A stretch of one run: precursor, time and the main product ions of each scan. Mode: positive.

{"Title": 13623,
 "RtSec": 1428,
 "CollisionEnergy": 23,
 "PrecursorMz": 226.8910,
 "peakList": [[102.8925, 100], [96.9243, 93], [153.0448, 86], [57.0419, 85], [67.9940, 81]]}

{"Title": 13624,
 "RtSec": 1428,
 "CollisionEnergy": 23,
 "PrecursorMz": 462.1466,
 "peakList": [[202.0657, 100], [366.8283, 60], [104.0617, 57], [59.0440, 57], [428.8317, 55], [115.0994, 47]]}

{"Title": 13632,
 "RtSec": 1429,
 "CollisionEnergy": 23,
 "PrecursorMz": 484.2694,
 "peakList": [[484.2741, 100], [65.0983, 61], [104.0057, 58], [55.9393, 50]]}

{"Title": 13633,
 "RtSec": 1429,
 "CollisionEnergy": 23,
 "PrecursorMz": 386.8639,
 "peakList": [[164.0874, 100], [50.9019, 99], [318.8773, 99], [145.0690, 98], [291.0884, 93], [78.0552, 87]]}

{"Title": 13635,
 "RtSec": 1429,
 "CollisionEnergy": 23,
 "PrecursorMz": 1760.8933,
 "peakList": [[487.4319, 100], [1318.8457, 99], [730.0811, 98], [930.5353, 95], [434.4637, 94], [168.3730, 90], [188.8580, 89], [229.4192, 88], [743.9097, 86], [323.0337, 81], [515.3734, 79], [163.4098, 70]]}

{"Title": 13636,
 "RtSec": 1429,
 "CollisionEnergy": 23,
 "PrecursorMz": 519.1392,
 "peakList": [[129.0713, 100], [265.7915, 99], [85.0495, 96], [264.1166, 94]]}

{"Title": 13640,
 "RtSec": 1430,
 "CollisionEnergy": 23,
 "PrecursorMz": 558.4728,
 "peakList": [[202.0659, 100], [107.0124, 59], [513.6916, 58], [176.2186, 55], [452.9398, 55], [285.1210, 53]]}

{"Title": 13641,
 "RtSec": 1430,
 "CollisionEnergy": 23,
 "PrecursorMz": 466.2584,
 "peakList": [[202.0654, 100], [460.0380, 69], [143.9582, 65], [254.1090, 64], [278.2361, 56]]}

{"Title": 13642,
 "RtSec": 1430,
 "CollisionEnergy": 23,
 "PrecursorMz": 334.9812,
 "peakList": [[202.0890, 100], [94.0002, 55], [205.0239, 53], [285.9687, 52], [87.0729, 51]]}

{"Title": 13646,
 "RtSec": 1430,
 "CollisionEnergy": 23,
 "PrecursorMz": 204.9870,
 "peakList": [[204.9871, 100], [88.9781, 18], [202.0657, 15], [66.8826, 12], [98.0921, 10], [186.1296, 10], [112.0037, 9], [53.9841, 8]]}

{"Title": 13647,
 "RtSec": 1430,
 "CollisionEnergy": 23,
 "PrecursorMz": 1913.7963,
 "peakList": [[202.0656, 100], [656.0247, 78], [1228.7092, 77], [195.8451, 75], [590.1789, 72], [733.8314, 72], [628.9728, 71], [410.1599, 67], [283.2686, 67], [165.2944, 63], [231.2496, 61]]}

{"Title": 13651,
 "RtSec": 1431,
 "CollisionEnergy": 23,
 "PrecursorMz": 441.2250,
 "peakList": [[441.2247, 100], [86.3300, 4], [84.5991, 4]]}

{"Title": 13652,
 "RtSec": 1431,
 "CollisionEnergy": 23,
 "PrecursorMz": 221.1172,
 "peakList": [[221.1170, 100], [90.9766, 52], [218.0155, 9], [212.7584, 9], [162.2122, 8]]}

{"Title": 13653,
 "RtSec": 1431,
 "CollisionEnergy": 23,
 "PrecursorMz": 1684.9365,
 "peakList": [[727.1655, 100], [1457.5464, 98], [250.5821, 97], [1401.7112, 95], [704.8004, 95], [1364.9569, 94], [843.3389, 93], [839.3766, 93], [155.2594, 92], [418.7463, 90], [175.6789, 89], [205.7323, 89], [288.4063, 88]]}

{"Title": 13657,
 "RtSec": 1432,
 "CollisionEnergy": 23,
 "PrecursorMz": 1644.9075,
 "peakList": [[1573.4027, 100], [1216.4606, 87], [196.1867, 86], [151.6395, 85], [154.8165, 85], [1301.4385, 84], [449.2713, 84], [168.9952, 83], [166.2307, 79], [177.9615, 76]]}

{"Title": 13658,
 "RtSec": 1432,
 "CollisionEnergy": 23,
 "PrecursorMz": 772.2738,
 "peakList": [[107.9669, 100], [444.3588, 100], [124.8467, 93], [653.4992, 87], [92.9053, 86], [121.0321, 80], [246.7863, 79], [302.8028, 79]]}

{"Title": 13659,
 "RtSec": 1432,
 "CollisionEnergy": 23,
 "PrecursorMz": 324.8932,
 "peakList": [[256.9068, 100], [107.0903, 73], [70.7969, 67], [205.0229, 66], [141.6356, 62], [85.7956, 61], [102.8275, 61], [261.5804, 59], [110.5066, 59], [58.8823, 56]]}

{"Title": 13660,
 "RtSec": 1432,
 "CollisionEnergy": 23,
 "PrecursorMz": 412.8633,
 "peakList": [[87.1581, 100], [282.9050, 92], [58.4221, 85], [50.6088, 84], [99.7646, 81], [84.8150, 79], [80.3395, 77], [77.6943, 76], [56.7261, 74]]}

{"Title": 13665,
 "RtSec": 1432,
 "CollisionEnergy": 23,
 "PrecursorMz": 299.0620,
 "peakList": [[299.0625, 100], [60.9074, 89], [150.1938, 82], [242.2530, 73]]}

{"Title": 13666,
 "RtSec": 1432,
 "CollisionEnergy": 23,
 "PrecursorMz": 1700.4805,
 "peakList": [[1321.9919, 100], [1435.3147, 89], [381.6876, 83], [271.0770, 83], [327.7038, 81], [557.9006, 79], [359.5361, 78], [305.8594, 71], [160.5765, 70]]}

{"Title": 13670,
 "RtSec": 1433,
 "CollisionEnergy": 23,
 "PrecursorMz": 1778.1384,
 "peakList": [[202.0888, 100], [1103.2812, 83], [782.0426, 70], [317.7372, 64], [1122.0859, 64], [769.7530, 63], [1427.0970, 63], [574.1835, 59], [155.6185, 53]]}

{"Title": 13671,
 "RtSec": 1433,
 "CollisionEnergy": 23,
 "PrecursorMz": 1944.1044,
 "peakList": [[264.3438, 100], [839.6199, 81], [1099.2614, 80], [398.5733, 79], [383.4971, 78], [290.4076, 78], [335.6245, 78], [1079.6610, 77], [172.5009, 74]]}

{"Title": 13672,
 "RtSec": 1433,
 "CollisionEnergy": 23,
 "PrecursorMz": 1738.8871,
 "peakList": [[779.7123, 100], [914.6813, 88], [169.9658, 86], [359.4298, 84], [1361.7778, 83], [1469.3392, 78], [277.3661, 76], [233.7169, 75], [310.9612, 75], [816.3731, 74], [804.0977, 74]]}

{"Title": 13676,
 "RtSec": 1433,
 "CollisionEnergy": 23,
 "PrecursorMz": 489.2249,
 "peakList": [[489.2251, 100], [418.9945, 9], [208.1480, 7], [234.0903, 7], [206.8596, 7], [77.8763, 7], [123.8389, 6], [61.0072, 6], [101.0048, 6]]}

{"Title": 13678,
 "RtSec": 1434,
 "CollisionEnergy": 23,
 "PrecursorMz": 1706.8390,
 "peakList": [[202.0888, 100], [821.0051, 74], [769.2452, 69], [1285.4009, 66], [251.5864, 64], [594.2627, 64], [973.0597, 61], [316.8903, 56], [308.7183, 54]]}

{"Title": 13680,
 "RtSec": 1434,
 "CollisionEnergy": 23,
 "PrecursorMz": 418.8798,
 "peakList": [[350.8942, 100], [52.2025, 70], [214.6977, 67], [88.3124, 61], [96.8050, 56], [363.5651, 53], [249.7511, 49], [178.4289, 49], [278.4867, 48], [69.6938, 47], [100.0393, 47], [61.2832, 47], [219.5177, 45], [67.6710, 45]]}

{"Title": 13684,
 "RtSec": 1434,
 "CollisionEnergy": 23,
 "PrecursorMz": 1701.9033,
 "peakList": [[175.5327, 100], [404.2628, 99], [494.5934, 91], [451.6592, 91], [645.1384, 82]]}

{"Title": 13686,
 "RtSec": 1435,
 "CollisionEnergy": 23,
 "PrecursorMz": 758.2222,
 "peakList": [[299.0620, 100], [503.1081, 56], [429.0884, 55], [415.0367, 54], [355.0694, 44], [359.0287, 35], [281.0515, 33], [239.0954, 23], [341.0183, 14], [221.0846, 11], [149.0453, 11], [167.0557, 10], [225.0428, 8], [82.9451, 8], [693.8948, 6], [195.9840, 6], [80.9479, 6], [677.0717, 6], [339.0914, 6], [269.8029, 6], [296.1786, 6], [206.9401, 6]]}

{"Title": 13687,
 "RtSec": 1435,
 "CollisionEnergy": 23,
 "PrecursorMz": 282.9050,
 "peakList": [[277.8613, 100], [114.0179, 99], [189.9988, 86], [266.0618, 82], [92.8806, 82]]}

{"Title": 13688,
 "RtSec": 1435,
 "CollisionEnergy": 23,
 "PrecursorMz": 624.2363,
 "peakList": [[123.8501, 100], [538.9397, 98], [178.9050, 97], [332.1060, 95], [507.5814, 94], [203.0708, 92]]}

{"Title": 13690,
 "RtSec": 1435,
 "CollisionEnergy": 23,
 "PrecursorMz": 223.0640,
 "peakList": [[223.0632, 100], [188.8965, 14], [132.9189, 14], [60.9837, 13], [93.9934, 13]]}

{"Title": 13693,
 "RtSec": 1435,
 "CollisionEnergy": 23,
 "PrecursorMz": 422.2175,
 "peakList": [[107.1130, 100], [217.8224, 99], [68.8839, 99], [58.0026, 95], [187.9387, 91], [136.0438, 89]]}

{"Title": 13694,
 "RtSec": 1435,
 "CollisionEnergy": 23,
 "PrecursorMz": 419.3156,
 "peakList": [[362.0009, 100], [361.3624, 91], [137.9615, 89], [106.9073, 89], [131.9615, 81], [81.9600, 80], [79.9921, 78]]}

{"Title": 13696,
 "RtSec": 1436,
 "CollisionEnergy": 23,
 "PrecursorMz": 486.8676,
 "peakList": [[298.0757, 100], [194.8231, 96], [124.0991, 93], [232.1283, 84]]}

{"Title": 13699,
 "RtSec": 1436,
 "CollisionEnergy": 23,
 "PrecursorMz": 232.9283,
 "peakList": [[232.9275, 100], [186.9020, 66], [51.0728, 63]]}

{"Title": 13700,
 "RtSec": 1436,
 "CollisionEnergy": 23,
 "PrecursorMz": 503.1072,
 "peakList": [[299.0615, 100], [415.0366, 61], [281.0518, 39], [441.7614, 30], [375.7946, 28], [102.0182, 27], [285.1118, 24]]}

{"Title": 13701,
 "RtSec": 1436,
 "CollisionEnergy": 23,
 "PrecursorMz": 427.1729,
 "peakList": [[427.1726, 100], [87.6903, 18], [199.1727, 16], [87.5643, 16], [210.0029, 16], [112.4506, 15], [54.4019, 14]]}

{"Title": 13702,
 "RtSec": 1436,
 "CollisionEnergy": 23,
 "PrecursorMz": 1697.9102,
 "peakList": [[1302.3422, 100], [1561.1840, 97], [165.3240, 96], [564.6413, 92], [421.7182, 91], [753.2175, 84], [318.2700, 83], [168.6910, 81], [180.2265, 77]]}

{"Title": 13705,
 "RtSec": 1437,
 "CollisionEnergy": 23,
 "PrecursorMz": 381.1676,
 "peakList": [[381.1677, 100], [148.7037, 8], [131.5543, 7], [225.2525, 7], [144.0110, 7], [212.2797, 6], [52.8355, 6], [169.3483, 6], [176.2820, 6], [163.3884, 6]]}

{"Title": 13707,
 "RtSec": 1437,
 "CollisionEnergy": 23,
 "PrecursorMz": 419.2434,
 "peakList": [[409.8465, 100], [50.9133, 99], [224.1189, 94], [235.8408, 93], [161.7964, 89]]}

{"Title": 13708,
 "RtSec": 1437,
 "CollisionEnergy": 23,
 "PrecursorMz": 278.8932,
 "peakList": [[54.0319, 100], [98.8758, 92], [115.1163, 88]]}

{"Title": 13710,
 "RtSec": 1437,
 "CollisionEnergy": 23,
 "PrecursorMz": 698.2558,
 "peakList": [[239.0945, 100], [295.1027, 91], [369.1219, 85], [184.1085, 55], [150.8694, 50], [340.0399, 49], [488.2939, 43]]}

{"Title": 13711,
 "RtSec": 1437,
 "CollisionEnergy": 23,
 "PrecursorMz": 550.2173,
 "peakList": [[202.0656, 100], [104.1042, 51], [262.7115, 49], [279.7239, 46], [531.8141, 45], [185.8177, 41]]}

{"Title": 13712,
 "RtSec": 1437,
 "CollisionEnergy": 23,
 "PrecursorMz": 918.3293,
 "peakList": [[104.6569, 100], [140.3727, 96], [120.2120, 83], [240.1163, 78], [281.5613, 76], [195.4036, 75], [240.7616, 68]]}

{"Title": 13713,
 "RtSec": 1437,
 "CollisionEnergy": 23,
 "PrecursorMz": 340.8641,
 "peakList": [[173.0966, 100], [115.8719, 87], [126.8383, 78]]}

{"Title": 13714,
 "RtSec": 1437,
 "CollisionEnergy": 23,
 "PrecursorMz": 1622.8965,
 "peakList": [[558.8210, 100], [1394.8580, 92], [534.9061, 91], [228.2855, 88], [493.8680, 87], [206.8703, 80], [295.0737, 77], [215.2235, 76]]}

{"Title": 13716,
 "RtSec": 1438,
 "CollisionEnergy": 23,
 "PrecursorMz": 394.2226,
 "peakList": [[159.0516, 100], [187.0001, 87], [195.1402, 83]]}

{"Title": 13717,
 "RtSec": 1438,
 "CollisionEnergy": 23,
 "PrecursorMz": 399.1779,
 "peakList": [[399.1776, 100], [298.1040, 3], [115.8667, 2], [60.9156, 2], [121.0370, 2]]}

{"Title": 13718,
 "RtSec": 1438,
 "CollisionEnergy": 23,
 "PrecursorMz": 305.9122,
 "peakList": [[198.2021, 100], [69.8790, 98], [228.9399, 96], [174.9167, 95], [279.3417, 95], [164.2080, 94], [283.1911, 87], [149.0762, 85]]}

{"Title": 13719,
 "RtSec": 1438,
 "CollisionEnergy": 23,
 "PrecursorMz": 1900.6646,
 "peakList": [[555.8865, 100], [328.7242, 98], [1493.5146, 91], [595.8120, 86], [1341.5807, 86], [212.7833, 80], [493.4381, 78]]}

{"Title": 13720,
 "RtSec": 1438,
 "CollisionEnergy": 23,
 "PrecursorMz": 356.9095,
 "peakList": [[226.6030, 100], [136.5943, 82], [123.7487, 82], [157.8103, 79], [196.8138, 76]]}

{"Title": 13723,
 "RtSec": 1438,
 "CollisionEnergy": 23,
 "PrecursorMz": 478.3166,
 "peakList": [[77.4978, 100], [222.9418, 100], [307.1793, 99], [347.4018, 98], [199.7043, 96], [59.5621, 95], [75.1377, 94], [394.6032, 93]]}

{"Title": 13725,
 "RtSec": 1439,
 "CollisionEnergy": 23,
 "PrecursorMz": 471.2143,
 "peakList": [[471.2159, 100], [465.1849, 30], [133.9278, 29], [396.4705, 28], [57.0839, 28], [209.1749, 27], [197.8535, 26], [129.9087, 25]]}

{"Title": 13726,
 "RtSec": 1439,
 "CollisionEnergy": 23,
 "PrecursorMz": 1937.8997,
 "peakList": [[1706.4833, 100], [303.5265, 74], [185.0323, 68], [170.4206, 68], [885.5129, 67], [467.0550, 66], [286.3904, 65], [498.9204, 63], [155.8043, 62], [467.0116, 59]]}

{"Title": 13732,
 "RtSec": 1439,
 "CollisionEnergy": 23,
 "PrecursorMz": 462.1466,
 "peakList": [[439.5017, 100], [125.8730, 98], [455.4417, 97], [405.4328, 90], [132.1282, 90]]}

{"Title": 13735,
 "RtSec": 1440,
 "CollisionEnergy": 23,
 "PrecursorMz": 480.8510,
 "peakList": [[53.9969, 100], [71.3842, 98], [51.4021, 96], [57.2741, 96], [109.5689, 93], [84.4174, 87], [52.6140, 85], [142.7219, 83], [153.2428, 82], [95.9147, 80], [84.9581, 74]]}

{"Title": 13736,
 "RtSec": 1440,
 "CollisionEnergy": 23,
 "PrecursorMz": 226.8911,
 "peakList": [[202.0657, 100], [99.6880, 64], [66.3989, 49], [74.4639, 48], [141.9419, 48]]}

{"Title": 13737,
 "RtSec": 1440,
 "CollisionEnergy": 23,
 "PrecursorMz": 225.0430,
 "peakList": [[202.0655, 100], [225.0430, 85], [175.7838, 49], [81.9956, 49], [157.8455, 47], [208.2479, 43]]}

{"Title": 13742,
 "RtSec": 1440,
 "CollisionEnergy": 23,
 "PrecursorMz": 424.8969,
 "peakList": [[356.8477, 100], [369.0211, 100], [327.3020, 90], [58.0193, 86], [138.1273, 85], [263.0710, 83], [269.8190, 81], [135.9799, 77], [102.1362, 75]]}

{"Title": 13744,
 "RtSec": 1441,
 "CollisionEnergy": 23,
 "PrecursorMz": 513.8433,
 "peakList": [[155.0232, 100], [102.1128, 78], [95.1268, 78], [374.7622, 77], [361.1085, 77], [293.9019, 72], [360.7717, 70], [285.0053, 66], [296.2425, 66]]}

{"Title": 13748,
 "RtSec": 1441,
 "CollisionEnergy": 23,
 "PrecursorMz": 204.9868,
 "peakList": [[204.9869, 100], [84.9598, 13], [88.9783, 12], [110.1266, 11], [203.1980, 9]]}

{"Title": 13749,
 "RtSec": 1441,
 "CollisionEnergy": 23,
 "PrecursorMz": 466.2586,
 "peakList": [[350.8853, 100], [118.9479, 97], [228.9351, 97], [120.8507, 89], [96.0207, 88]]}

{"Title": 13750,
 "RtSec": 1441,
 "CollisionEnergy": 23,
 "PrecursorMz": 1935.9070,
 "peakList": [[213.6513, 100], [781.8658, 93], [219.2584, 82], [1127.8118, 76], [189.4589, 76], [615.1143, 76], [179.6942, 70]]}

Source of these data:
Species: Homo sapiens
Instrument: Thermo Orbitrap Exploris 240
This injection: time: 72 hours post infection; treatment: HCMV infection (TB40/E-GFP); strain: HFF-hTERT fibroblasts; material: cultured fibroblast cells; chromatography: Reversed phase; Phenomenex Kinetex C18 (100 x 2.1mm,2.6um)
Data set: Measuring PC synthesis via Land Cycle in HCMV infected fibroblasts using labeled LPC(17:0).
